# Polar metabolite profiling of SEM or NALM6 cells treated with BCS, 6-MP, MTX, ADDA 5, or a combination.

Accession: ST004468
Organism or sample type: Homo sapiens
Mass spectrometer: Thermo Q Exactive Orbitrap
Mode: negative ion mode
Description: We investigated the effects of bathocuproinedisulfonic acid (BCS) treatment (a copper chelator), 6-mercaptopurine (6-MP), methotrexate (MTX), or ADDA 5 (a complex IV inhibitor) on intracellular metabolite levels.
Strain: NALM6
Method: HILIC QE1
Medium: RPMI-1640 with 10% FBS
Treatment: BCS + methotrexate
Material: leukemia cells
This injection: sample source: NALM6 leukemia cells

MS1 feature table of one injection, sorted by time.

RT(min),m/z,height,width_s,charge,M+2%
10.96,273.007,6.5e5,4,1,-
10.96,170.010,6.3e5,5,-,-
10.96,109.041,6.3e5,13,-,-
10.96,362.085,6.1e5,4,-,-
10.96,409.044,5.6e5,4,-,-
10.96,286.002,5.5e5,4,1,-
10.96,309.016,5.3e5,4,-,-
10.96,288.976,4.7e5,3,2,-
10.96,588.076,4.6e5,4,1,-
10.96,242.031,4.4e5,5,-,-
10.96,160.918,4.3e5,10,-,-
10.96,381.982,4.2e5,4,-,-
10.96,262.026,4.1e5,4,-,-
10.96,364.053,4.0e5,4,-,-
10.96,232.015,3.9e5,4,-,-
10.96,321.009,3.8e5,7,-,-
10.96,312.008,3.7e5,4,-,-
10.96,261.006,3.7e5,4,-,-
10.96,288.005,3.5e5,4,-,-
10.96,383.017,3.4e5,4,1,-
11.04,115.004,1.0e6,16,-,-
11.04,103.004,4.1e5,10,-,-
11.04,202.942,3.5e5,5,-,-
11.07,204.999,5.8e6,7,-,-
11.07,306.986,1.8e6,4,-,-
11.07,133.014,1.5e6,7,-,-
11.07,235.010,1.0e6,4,-,-
11.07,289.001,9.8e5,4,-,-
11.07,382.966,9.6e5,4,-,-
11.07,257.982,9.1e5,7,-,-
11.07,127.999,8.9e5,7,-,-
11.07,335.063,8.3e5,5,-,-
11.07,191.020,8.2e5,7,-,-
11.07,122.025,7.9e5,15,-,-
11.07,155.000,7.2e5,5,-,-
11.07,136.040,7.2e5,11,-,-
11.07,313.005,6.7e5,5,-,-
11.07,179.056,6.1e5,11,-,-
11.07,169.014,6.0e5,7,-,-
11.07,366.971,5.9e5,7,-,-
11.07,335.017,5.0e5,4,-,-
11.07,155.993,4.9e5,7,-,-
11.07,304.012,4.9e5,4,1,-
11.10,96.960,8.2e5,8,-,-
11.10,71.014,3.5e5,8,-,-
11.15,128.035,3.8e6,5,-,-
11.15,220.940,3.1e6,4,-,-
11.15,307.012,1.8e6,4,-,-
11.15,235.010,1.6e6,8,1,3
11.15,306.986,1.4e6,5,-,-
11.15,298.917,5.3e5,4,-,-
11.15,155.000,5.2e5,10,-,-
11.15,289.002,4.8e5,6,-,-
11.15,306.016,4.4e5,4,-,-
11.29,175.025,6.6e6,8,1,5
11.29,135.030,6.3e6,8,1,8
11.29,128.035,6.0e6,7,1,-
11.29,129.019,4.9e6,8,1,-
11.29,165.041,4.6e6,7,1,-
11.29,106.996,3.5e6,8,1,-
11.29,145.014,3.5e6,8,1,-
11.29,127.004,3.0e6,5,1,-
11.29,306.986,2.8e6,4,1,11
11.29,123.009,2.2e6,7,1,-
11.29,138.020,2.1e6,7,1,-
11.29,123.999,2.1e6,8,-,-
11.29,182.010,2.0e6,7,1,-
11.29,111.009,1.9e6,7,-,-
11.29,235.010,1.6e6,3,-,-
11.29,169.992,1.5e6,7,-,-
11.29,133.014,1.5e6,8,-,-
11.29,101.025,1.4e6,8,-,-
11.29,382.966,1.3e6,5,1,6
11.29,125.024,1.3e6,8,-,-
11.29,220.940,1.2e6,3,-,-
11.29,110.025,1.2e6,8,-,-
11.29,155.000,1.1e6,7,-,-
11.29,257.982,1.1e6,4,1,21
11.29,186.005,1.0e6,8,-,-
11.29,99.009,1.0e6,8,-,-
11.29,136.040,1.0e6,7,1,-
11.29,155.993,9.9e5,8,-,-
11.29,127.999,9.8e5,8,-,-
11.29,88.004,9.5e5,7,-,-
11.29,335.063,8.8e5,4,1,-
11.29,75.009,8.4e5,8,-,-
11.29,335.017,8.2e5,5,1,7
11.29,89.025,8.2e5,8,-,-
11.29,117.019,7.8e5,8,-,-
11.29,169.014,7.5e5,8,1,-
11.29,172.958,7.5e5,8,-,-
11.29,366.971,7.4e5,5,-,-
11.29,142.015,7.2e5,8,-,-
11.29,134.047,7.1e5,7,-,-
11.29,126.020,7.1e5,7,-,-
11.29,255.233,7.1e5,4,1,-
11.29,122.025,6.7e5,8,-,-
11.29,307.012,6.5e5,3,1,-
11.29,166.015,6.3e5,8,1,42
11.29,313.005,5.9e5,4,1,-
11.29,109.041,5.8e5,7,-,-
11.29,170.010,5.2e5,7,-,-
11.29,173.009,4.7e5,8,-,-
11.29,179.056,4.7e5,7,-,-
11.29,170.994,4.2e5,8,-,-
11.29,231.015,4.2e5,3,-,-
11.29,148.955,4.2e5,7,-,-
11.29,103.004,4.1e5,8,-,-
11.29,142.999,4.1e5,7,-,-
11.29,85.030,3.7e5,8,-,-
11.29,152.989,3.6e5,7,-,-
11.29,364.991,3.6e5,5,-,-
11.29,153.031,3.6e5,7,-,-
11.29,185.987,3.5e5,8,-,-
11.32,124.017,1.2e6,8,-,-
11.34,216.015,2.6e6,8,-,-
11.34,87.009,7.4e5,8,-,-
11.48,482.962,4.2e5,3,1,2
11.51,174.017,4.7e5,7,-,-
11.51,73.017,4.3e5,5,-,-
11.53,207.015,2.2e6,7,-,-
11.53,96.970,6.2e5,8,-,-
11.53,80.965,4.8e5,8,-,-
11.53,339.993,4.0e5,8,-,-
11.56,175.025,4.7e6,7,1,5
11.56,128.036,3.8e6,10,1,-
11.56,191.020,3.5e6,11,-,-
11.56,155.000,2.1e6,7,-,-
11.56,165.041,1.9e6,8,-,-
11.56,155.993,1.6e6,7,-,-
11.56,163.025,1.5e6,8,-,-
11.56,116.983,1.3e6,7,-,-
11.56,216.015,1.1e6,8,-,-
11.56,123.009,1.0e6,10,-,-
11.56,111.009,1.0e6,8,1,-
11.56,124.017,5.5e5,8,-,-
11.56,209.031,5.5e5,8,-,-
11.56,125.025,5.0e5,8,-,-
11.56,134.047,4.5e5,11,-,-
11.56,172.025,3.8e5,7,-,-
11.56,110.991,3.6e5,7,-,-
11.59,338.989,6.1e6,7,-,-
11.59,306.986,2.9e6,5,1,9
11.59,169.992,1.5e6,11,-,-
11.59,270.992,1.4e6,7,1,3
11.59,382.966,1.2e6,7,1,9
11.59,335.017,9.1e5,5,-,-
11.59,257.982,7.7e5,7,-,-
11.59,366.971,6.2e5,7,1,-
11.59,335.063,6.0e5,7,1,-
11.59,460.901,4.8e5,13,-,-
11.59,255.233,4.8e5,7,1,-
11.59,138.986,4.0e5,7,-,-
11.59,313.005,3.7e5,8,-,-
11.70,175.025,3.9e6,8,1,-
11.70,306.986,1.4e6,5,-,-
11.70,165.040,9.8e5,8,-,-
11.70,136.994,8.3e5,7,-,-
11.70,125.007,6.6e5,7,-,-
11.70,139.994,5.6e5,7,-,-
11.70,135.986,4.2e5,7,-,-
11.70,172.958,3.7e5,8,-,-
11.70,125.995,3.6e5,7,-,-
11.73,94.981,5.8e6,7,-,-
11.73,129.019,2.6e6,7,-,-
11.73,191.020,2.1e6,7,1,-
11.73,145.014,1.4e6,7,1,-
11.73,216.015,1.2e6,7,1,-
11.73,108.000,1.1e6,7,-,-
11.73,154.004,9.1e5,7,-,-
11.73,154.996,8.2e5,7,-,-
11.73,207.015,8.2e5,7,-,-
11.73,108.992,7.5e5,7,1,-
11.73,153.990,7.5e5,7,-,-
11.73,163.025,6.4e5,7,-,-
11.73,209.030,6.1e5,7,-,-
11.73,153.992,6.0e5,7,-,-
11.73,166.015,5.9e5,7,-,-
11.73,154.002,5.7e5,7,-,-
11.73,125.002,5.5e5,7,-,-
11.73,197.977,5.0e5,7,-,-
11.73,156.001,3.8e5,7,-,-
11.73,173.009,3.8e5,7,-,-
11.73,229.977,3.6e5,7,-,-
11.73,198.986,3.6e5,7,-,-
11.75,257.982,5.7e5,8,-,-
11.75,154.009,3.6e5,5,-,-
11.84,135.030,3.4e6,7,1,-
11.86,175.025,4.5e6,8,1,4
11.86,110.991,2.8e6,7,1,-
11.86,105.019,1.9e6,26,-,-
11.86,111.009,1.8e6,7,-,-
11.86,191.020,1.6e6,7,-,-
11.86,152.989,1.3e6,7,-,-
11.86,122.991,1.1e6,8,-,-
11.86,154.997,1.0e6,5,-,-
11.86,151.994,5.7e5,7,-,-
11.86,209.031,5.6e5,13,-,-
11.86,126.020,4.9e5,20,-,-
11.86,125.024,4.7e5,7,-,-
